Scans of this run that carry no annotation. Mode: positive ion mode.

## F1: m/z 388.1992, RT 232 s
[120.1095, 64]
[145.0761, 74]
[171.1448, 93]
[178.0358, 65]
[199.1414, 65]
[212.1571, 60]
[243.1244, 62]
[262.0858, 60]
[296.1606, 66]
[297.1560, 73]
[301.0901, 61]
[320.1377, 75]
[346.6860, 100]
[368.6856, 100]

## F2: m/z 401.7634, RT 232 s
[110.0708, 25]
[166.0643, 24]
[183.1464, 21]
[211.1329, 21]
[211.1482, 22]
[223.1610, 27]
[229.1555, 63]
[234.1269, 25]
[251.1539, 100]
[252.1491, 17]
[279.1512, 15]
[364.2182, 35]
[364.2387, 44]
[376.2058, 24]

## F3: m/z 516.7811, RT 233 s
[116.0739, 100]
[171.0810, 71]
[183.1506, 30]
[197.1353, 29]
[217.1372, 30]
[219.0829, 77]
[230.1166, 56]
[245.1210, 100]
[279.1536, 44]
[331.1727, 34]
[342.1867, 35]
[348.2148, 54]
[392.2495, 36]
[461.2831, 28]

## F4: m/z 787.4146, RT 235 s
[199.0998, 13]
[215.1436, 15]
[229.1581, 27]
[230.1179, 47]
[245.1102, 100]
[246.1235, 24]
[331.1494, 24]
[342.1807, 16]
[355.1622, 15]
[583.3218, 16]
[592.3096, 14]
[622.8290, 16]
[725.4065, 29]
[787.4039, 36]

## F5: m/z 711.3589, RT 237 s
[211.1459, 27]
[213.1349, 29]
[229.1564, 27]
[230.1136, 35]
[244.1289, 35]
[245.1189, 32]
[331.1626, 50]
[341.1841, 24]
[391.2306, 22]
[428.2177, 100]
[429.2086, 25]
[430.2099, 22]
[581.7975, 28]
[700.4001, 25]

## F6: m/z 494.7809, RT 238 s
[118.0817, 47]
[136.0756, 100]
[155.0747, 36]
[178.1386, 34]
[183.1438, 30]
[201.1144, 32]
[211.1493, 38]
[229.1489, 75]
[235.1475, 58]
[245.1280, 68]
[252.1283, 29]
[337.2263, 67]
[399.1890, 54]
[482.3033, 40]

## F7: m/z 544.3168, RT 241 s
[110.0691, 33]
[116.0695, 87]
[120.0786, 21]
[127.0842, 35]
[155.0823, 100]
[183.1516, 46]
[211.1478, 21]
[229.1522, 47]
[251.1543, 25]
[279.1402, 26]
[348.1975, 28]
[392.2129, 22]
[461.2777, 27]
[461.3079, 29]

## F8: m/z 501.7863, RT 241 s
[116.0711, 19]
[120.0742, 16]
[213.1683, 26]
[217.1075, 16]
[217.1303, 52]
[229.1543, 100]
[233.1470, 17]
[252.1486, 18]
[261.1343, 17]
[379.7051, 18]
[383.2305, 28]
[399.2152, 16]
[421.1987, 19]
[491.2188, 16]

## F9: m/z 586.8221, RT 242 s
[120.0795, 19]
[171.1407, 19]
[217.1292, 21]
[227.1016, 41]
[229.1517, 28]
[245.1128, 100]
[247.1416, 29]
[392.1790, 24]
[393.1807, 16]
[427.2732, 20]
[456.2655, 19]
[583.3356, 43]
[584.3138, 17]
[584.3448, 17]

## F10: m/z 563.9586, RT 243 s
[119.0806, 54]
[169.1314, 27]
[171.1464, 38]
[185.0998, 31]
[199.1050, 31]
[227.1033, 33]
[229.1485, 100]
[230.1134, 49]
[245.1244, 87]
[247.1261, 25]
[342.1834, 52]
[344.1802, 49]
[427.2811, 33]
[482.7151, 30]

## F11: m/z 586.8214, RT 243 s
[116.0726, 36]
[120.0817, 41]
[171.1431, 44]
[217.1365, 37]
[219.1550, 43]
[227.1042, 91]
[229.1572, 78]
[230.1642, 36]
[244.1281, 58]
[245.1156, 100]
[342.1826, 83]
[455.2588, 58]
[461.2798, 38]
[583.3188, 58]

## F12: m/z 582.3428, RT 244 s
[147.0717, 20]
[155.0802, 11]
[183.1470, 13]
[211.1425, 15]
[227.1024, 13]
[229.1582, 7]
[244.1274, 100]
[245.1312, 15]
[302.1480, 8]
[310.2179, 12]
[371.2129, 6]
[399.2029, 6]
[484.2939, 6]
[498.2736, 6]

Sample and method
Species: Vibrio mediterranei
Acquired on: maXis
Sample: setting: 20 °C; treatment: monoculture; material: bacterial culture; method: C18 reversed phase, ESI positive, maXis Q-TOF
Title: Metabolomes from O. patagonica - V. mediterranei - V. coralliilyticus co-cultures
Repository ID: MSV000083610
